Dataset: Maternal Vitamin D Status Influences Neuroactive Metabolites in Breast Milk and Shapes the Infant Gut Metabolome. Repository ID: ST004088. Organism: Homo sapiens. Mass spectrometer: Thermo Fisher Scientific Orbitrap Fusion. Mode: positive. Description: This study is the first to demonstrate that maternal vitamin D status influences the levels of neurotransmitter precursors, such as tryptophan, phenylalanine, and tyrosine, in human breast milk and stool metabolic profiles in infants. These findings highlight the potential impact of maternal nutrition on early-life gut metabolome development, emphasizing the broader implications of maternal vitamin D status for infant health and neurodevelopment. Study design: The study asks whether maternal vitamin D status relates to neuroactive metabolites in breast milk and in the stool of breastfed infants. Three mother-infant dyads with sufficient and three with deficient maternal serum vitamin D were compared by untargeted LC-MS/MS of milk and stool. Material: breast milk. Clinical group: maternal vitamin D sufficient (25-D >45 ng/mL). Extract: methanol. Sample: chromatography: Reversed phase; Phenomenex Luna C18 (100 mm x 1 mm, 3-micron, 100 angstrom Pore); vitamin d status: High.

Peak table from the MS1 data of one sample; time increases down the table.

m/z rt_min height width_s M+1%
371.3006 16.18 8.3e4 17 -
338.2015 16.21 4.2e4 9 -
372.3039 16.22 1.6e4 12 -
369.3191 16.22 1.3e4 7 -
170.1540 16.23 2.3e4 9 -
371.3652 16.25 1.7e4 15 -
136.0246 16.26 1.3e4 16 -
219.0569 16.26 1.3e4 22 -
371.3695 16.28 1.5e4 5 -
371.3003 16.29 7.0e4 7 -
117.0699 16.29 8.8e4 11 -
162.1026 16.30 7.1e4 15 -
501.9590 16.30 1.4e4 95 -
371.3656 16.32 1.4e4 11 -
545.9783 16.33 5.3e4 119 -
244.1907 16.34 3.9e4 8 17
226.1801 16.35 4.1e4 9 20
449.2013 16.40 1.5e4 9 -
371.3007 16.44 7.5e4 18 24
180.1383 16.46 2.2e4 9 -
403.0921 16.47 3.3e4 13 -
254.1476 16.48 1.8e4 44 -
221.0743 16.49 1.0e5 8 12
372.3018 16.53 1.8e4 15 -
371.2642 16.54 1.8e4 5 -
546.9810 16.55 1.3e4 63 -
371.2272 16.56 2.0e4 5 -
270.9632 16.56 1.2e4 8 -
148.0869 16.56 3.6e4 16 -
140.0787 16.56 1.5e4 14 -
295.2267 16.57 2.7e4 11 -
371.2874 16.57 1.3e4 8 -
195.1380 16.58 2.5e4 20 -
227.1642 16.60 1.6e4 13 -
117.0910 16.61 4.8e4 9 -
442.3370 16.61 1.7e4 14 -
425.3105 16.62 2.0e4 15 -
371.2998 16.64 5.1e4 5 -
139.1118 16.64 3.7e4 13 -
369.3189 16.64 1.3e4 7 -
301.0630 16.66 1.8e4 57 -
217.9566 16.69 8.3e4 62 -
214.1802 16.69 2.0e4 16 -
419.1600 16.69 1.5e4 9 -
186.1309 16.69 2.3e4 71 -
261.1308 16.69 1.9e4 64 -
371.3005 16.71 8.1e4 7 -
371.2919 16.75 2.1e4 2 -
281.0601 16.82 4.4e4 10 12
452.1882 16.82 3.4e4 7 18
234.0432 16.82 2.0e4 9 -
584.4569 16.82 1.6e4 15 -
165.0721 16.83 3.3e4 9 -
145.5566 16.83 2.4e4 9 -
613.0549 16.83 1.4e4 10 -
144.5589 16.84 5.7e4 8 -
143.5587 16.84 5.6e4 10 -
210.1377 16.84 3.3e4 7 30
220.1218 16.84 2.4e4 5 -
295.0847 16.84 1.8e4 9 -
396.2952 16.84 1.6e4 9 -
291.0889 16.84 7.6e4 9 13
229.1200 16.84 6.6e4 9 -
230.0474 16.84 6.5e4 9 12
609.0593 16.84 4.8e4 9 25
219.1240 16.84 4.6e4 7 21
218.1238 16.84 4.0e4 7 -
434.2321 16.84 3.9e4 7 22
135.5725 16.84 2.2e4 8 -
403.3027 16.84 2.2e4 9 -
275.1165 16.84 2.0e4 9 -
309.1997 16.84 1.8e4 8 45
166.0699 16.84 1.7e4 7 -
387.3214 16.84 1.6e4 8 -
283.0569 16.84 1.5e4 7 -
286.0867 16.84 1.3e4 9 -
288.0856 16.84 1.3e4 9 -
308.1994 16.84 1.2e4 11 -
208.1907 16.86 5.0e4 10 -
583.4535 16.86 4.8e4 13 -
381.3207 16.86 2.8e4 7 30
593.0870 16.86 1.2e4 11 -
207.0314 16.86 1.2e4 9 -
371.3006 16.88 7.5e4 9 24
368.2644 16.88 2.6e4 11 22
213.1398 16.88 1.2e4 10 -
373.2193 16.89 2.7e4 13 23
237.2253 16.89 1.9e4 12 -
215.1503 16.89 1.4e4 10 -
351.2377 16.90 4.5e4 13 -
205.1434 16.90 1.9e4 10 -
129.0546 16.92 1.1e5 4 -
371.3692 16.94 1.7e4 2 -
238.0736 16.95 1.7e4 8 -
371.3633 16.95 1.5e4 5 -
371.3006 16.96 7.6e4 12 25
251.1641 16.96 3.2e4 10 -
300.2896 16.99 1.9e4 7 -
237.1485 17.00 1.7e4 16 -
371.3407 17.01 1.8e4 7 -
316.3209 17.06 3.9e4 29 -
371.3364 17.06 3.1e4 11 -
545.9535 17.06 2.4e4 74 -
155.1067 17.06 2.3e4 30 -
371.3441 17.06 1.5e4 29 -
257.2223 17.07 3.4e4 8 -
272.2947 17.07 1.7e4 18 -
372.3021 17.08 1.7e4 7 -
227.1278 17.08 1.6e4 26 -
171.9930 17.09 2.1e4 123 -
369.3185 17.14 1.5e4 5 -
371.3009 17.15 8.4e4 6 20
165.9829 17.15 2.5e4 98 -
240.1805 17.17 2.7e4 38 -
147.0804 17.17 1.9e4 20 -
372.3031 17.18 1.5e4 3 -
261.1097 17.20 4.2e4 9 -
371.3636 17.20 1.6e4 3 -
371.4009 17.20 1.3e4 9 -
239.1278 17.21 6.2e4 11 20
163.0754 17.22 7.0e4 24 -
172.1696 17.25 6.3e4 2 -
116.1070 17.25 5.5e4 2 -
130.1227 17.25 3.8e4 2 -
200.2009 17.25 1.7e4 2 -
371.3007 17.28 7.5e4 12 24
201.9757 17.28 1.5e4 23 -
330.9096 17.34 2.0e4 9 -
138.9953 17.35 1.4e4 473 -
332.9065 17.36 1.3e4 8 -
371.3316 17.41 6.7e4 14 -
150.0372 17.43 1.7e4 11 -
112.5195 17.44 1.2e4 3 -
110.0201 17.45 6.9e4 435 -
371.3007 17.46 7.1e4 11 23
211.1329 17.46 3.1e4 12 19
112.5192 17.46 1.2e4 6 -
371.2620 17.48 1.8e4 5 -
371.3645 17.48 1.5e4 10 -
371.2886 17.50 1.5e4 6 -
135.0805 17.50 1.3e4 20 -
157.1223 17.51 1.5e4 12 -
293.2110 17.51 1.4e4 12 -
329.2322 17.51 1.2e4 11 -
311.2216 17.52 3.5e4 11 23
176.1182 17.53 6.0e4 19 12
163.1118 17.54 1.4e4 11 -
112.5195 17.54 1.4e4 6 -
371.3006 17.57 7.9e4 5 -
343.2954 17.58 3.2e4 8 22
239.1641 17.59 1.6e4 29 -
112.5193 17.61 1.2e4 6 -
211.1329 17.62 2.0e4 47 -
201.9757 17.62 1.3e4 20 -
280.7353 17.63 4.8e4 9 37
225.0546 17.63 1.2e4 8 -
371.3314 17.66 6.4e4 7 -
223.0964 17.66 2.1e4 11 -
371.3471 17.66 1.4e4 5 -
371.3007 17.68 7.6e4 10 24
112.5196 17.69 1.3e4 13 -
184.1696 17.70 2.0e4 10 -
205.1434 17.70 1.6e4 10 -
167.9820 17.73 1.2e4 470 -
158.9861 17.74 7.2e4 631 -
182.1257 17.75 2.1e4 10 -
371.4007 17.75 1.2e4 31 -
429.2479 17.76 3.4e4 9 -
220.5385 17.76 2.0e4 30 -
293.7431 17.76 1.3e4 9 -
331.2478 17.76 1.3e4 7 -
228.1958 17.77 8.8e4 17 15
372.3032 17.84 1.8e4 9 -
198.1853 17.85 2.0e4 11 -
371.2659 17.85 1.5e4 8 -
371.3007 17.88 7.3e4 16 -
371.2271 17.89 2.0e4 22 -
371.3288 17.92 7.8e4 53 -
371.2881 17.92 1.2e4 9 -
362.1812 17.92 1.3e4 9 -
343.1881 17.93 1.2e4 8 -
279.0933 17.94 4.0e4 9 -
372.3025 17.97 1.6e4 10 -
199.9879 17.98 6.0e4 665 -
397.3242 17.98 4.0e4 58 -
371.2660 18.02 1.5e4 7 -
176.1182 18.03 7.6e4 10 11
426.3057 18.03 1.5e4 12 -
431.2612 18.03 1.3e4 12 -
100.5100 18.04 6.6e4 682 -
313.2372 18.04 2.3e4 19 -
409.2793 18.04 1.7e4 13 -
113.0168 18.05 2.3e4 460 -
371.2609 18.05 1.7e4 8 -
112.5197 18.07 1.3e4 17 -
371.2664 18.08 1.3e4 11 -
293.1089 18.09 1.8e4 8 -
340.1206 18.11 2.1e4 8 -
342.1208 18.11 2.3e4 9 -
339.1127 18.13 2.8e4 8 -
